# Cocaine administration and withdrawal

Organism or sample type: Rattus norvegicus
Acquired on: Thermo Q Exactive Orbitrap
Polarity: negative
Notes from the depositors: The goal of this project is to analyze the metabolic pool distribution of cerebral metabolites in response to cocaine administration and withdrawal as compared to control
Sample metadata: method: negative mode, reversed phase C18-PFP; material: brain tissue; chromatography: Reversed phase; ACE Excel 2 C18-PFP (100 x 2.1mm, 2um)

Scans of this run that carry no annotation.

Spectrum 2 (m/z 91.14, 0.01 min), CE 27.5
59.04 <44>
71.03 <55>
89.04 <40>
91.07 <999>

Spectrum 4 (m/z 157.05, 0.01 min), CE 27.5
70.99 <9>
95.01 <20>
101.86 <5>
109.13 <6>
111.02 <8>
113.00 <67>
128.11 <10>
139.08 <64>
157.04 <999>

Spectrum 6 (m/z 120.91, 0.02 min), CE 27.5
77.00 <48>
93.19 <16>
121.05 <999>

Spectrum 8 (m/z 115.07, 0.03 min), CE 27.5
70.99 <13>
115.00 <999>

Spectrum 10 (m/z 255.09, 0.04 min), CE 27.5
129.17 <56>
143.08 <65>
185.21 <47>
192.47 <42>
210.17 <60>
211.21 <50>
218.01 <75>
226.93 <55>
233.13 <122>
235.62 <288>
236.97 <999>
241.19 <147>
245.82 <192>
255.26 <600>

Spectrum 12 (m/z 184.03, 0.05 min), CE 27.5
68.83 <96>
88.98 <317>
97.10 <96>
101.14 <204>
107.25 <54>
109.08 <94>
109.87 <52>
113.02 <110>
121.15 <78>
123.24 <66>
123.93 <52>
124.95 <73>
139.08 <999>
140.03 <76>
141.12 <211>
155.01 <67>
156.04 <117>
156.92 <90>
165.07 <401>
166.10 <146>

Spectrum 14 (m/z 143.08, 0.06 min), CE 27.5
85.94 <6>
99.00 <14>
114.18 <11>
124.95 <60>
142.98 <999>

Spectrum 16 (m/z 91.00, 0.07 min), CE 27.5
58.96 <37>
71.02 <65>
74.94 <10>
89.03 <48>
90.98 <999>

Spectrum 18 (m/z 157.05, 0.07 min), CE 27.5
98.87 <6>
101.02 <8>
111.15 <10>
112.96 <89>
113.87 <11>
117.01 <7>
127.94 <8>
128.90 <10>
137.88 <6>
139.07 <57>
157.09 <999>

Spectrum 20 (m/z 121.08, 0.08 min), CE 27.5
76.92 <62>
92.90 <8>
120.91 <999>

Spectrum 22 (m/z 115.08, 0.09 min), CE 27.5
59.07 <12>
71.04 <12>
96.84 <15>
114.94 <999>

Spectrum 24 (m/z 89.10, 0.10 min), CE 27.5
87.97 <93>
88.89 <999>

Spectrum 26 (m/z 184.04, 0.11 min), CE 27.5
56.98 <109>
68.84 <67>
88.98 <409>
92.04 <59>
93.06 <48>
96.93 <92>
100.89 <125>
108.81 <75>
113.15 <46>
123.12 <63>
125.09 <131>
125.72 <84>
126.98 <68>
135.24 <43>
136.88 <44>
139.02 <999>
139.91 <275>
140.95 <128>
150.28 <51>
165.06 <559>
165.95 <116>
166.80 <181>

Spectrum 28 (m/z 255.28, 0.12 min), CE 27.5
168.12 <73>
169.09 <60>
211.64 <93>
221.99 <68>
234.00 <48>
235.80 <197>
236.85 <999>
245.81 <77>
255.25 <423>

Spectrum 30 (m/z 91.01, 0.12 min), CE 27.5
58.92 <42>
70.85 <79>
88.98 <18>
90.91 <999>

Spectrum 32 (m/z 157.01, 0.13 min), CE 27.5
95.06 <12>
100.89 <5>
110.93 <8>
112.26 <14>
113.13 <48>
126.94 <10>
128.07 <5>
138.27 <15>
139.10 <32>
139.91 <12>
157.05 <999>

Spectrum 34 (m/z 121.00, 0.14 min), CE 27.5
77.06 <47>
92.86 <9>
121.00 <999>

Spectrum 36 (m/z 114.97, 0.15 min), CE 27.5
70.96 <13>
97.08 <16>
114.96 <999>

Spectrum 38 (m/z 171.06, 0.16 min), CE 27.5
80.94 <15>
85.01 <31>
96.92 <30>
108.98 <14>
110.72 <23>
125.15 <98>
126.24 <74>
127.09 <246>
140.98 <30>
143.33 <40>
151.93 <53>
153.05 <285>
153.85 <61>
162.93 <14>
171.14 <999>

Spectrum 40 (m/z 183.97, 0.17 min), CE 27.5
56.89 <87>
89.01 <593>
92.98 <96>
95.15 <107>
100.93 <91>
109.17 <110>
111.91 <60>
112.98 <60>
121.02 <220>
124.96 <155>
137.09 <63>
138.96 <999>
140.14 <242>
141.13 <89>
141.80 <53>
149.77 <45>
153.13 <123>
155.03 <245>
165.01 <940>
165.90 <161>
166.85 <50>
184.11 <45>

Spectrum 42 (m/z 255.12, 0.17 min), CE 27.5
211.30 <69>
231.89 <141>
236.65 <999>
237.66 <70>
241.52 <84>
245.74 <62>
255.06 <272>

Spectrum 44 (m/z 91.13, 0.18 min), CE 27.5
59.00 <47>
70.97 <78>
88.84 <29>
90.92 <999>

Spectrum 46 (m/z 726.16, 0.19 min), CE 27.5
608.29 <290>
634.62 <192>
636.17 <328>
641.00 <691>
688.69 <335>
695.17 <516>
707.53 <999>
708.22 <160>
708.89 <639>

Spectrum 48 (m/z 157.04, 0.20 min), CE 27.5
94.96 <5>
99.12 <14>
110.88 <7>
111.87 <7>
112.94 <56>
114.03 <10>
117.03 <5>
128.97 <10>
139.07 <68>
157.10 <999>

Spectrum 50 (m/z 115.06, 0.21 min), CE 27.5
58.97 <4>
70.98 <15>
83.02 <2>
97.01 <10>
114.84 <999>

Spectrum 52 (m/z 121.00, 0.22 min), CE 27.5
77.05 <21>
120.94 <999>

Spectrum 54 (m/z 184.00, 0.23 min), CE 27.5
57.04 <58>
69.01 <61>
73.03 <106>
85.05 <47>
89.05 <407>
98.74 <43>
101.11 <242>
108.94 <96>
110.02 <47>
110.96 <76>
112.98 <57>
122.96 <159>
124.77 <100>
139.03 <999>
140.35 <120>
141.31 <96>
148.25 <55>
155.93 <86>
165.01 <576>
166.07 <129>
166.98 <45>

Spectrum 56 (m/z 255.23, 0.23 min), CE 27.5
153.04 <51>
209.21 <41>
210.10 <44>
211.09 <83>
214.15 <80>
236.19 <115>
236.94 <999>
238.05 <57>
246.83 <65>
255.37 <82>

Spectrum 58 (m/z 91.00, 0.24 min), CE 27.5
59.05 <35>
70.97 <48>
89.06 <23>
90.93 <999>

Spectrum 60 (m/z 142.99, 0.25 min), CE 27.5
71.07 <8>
98.96 <28>
101.03 <6>
115.09 <11>
125.00 <84>
143.14 <999>
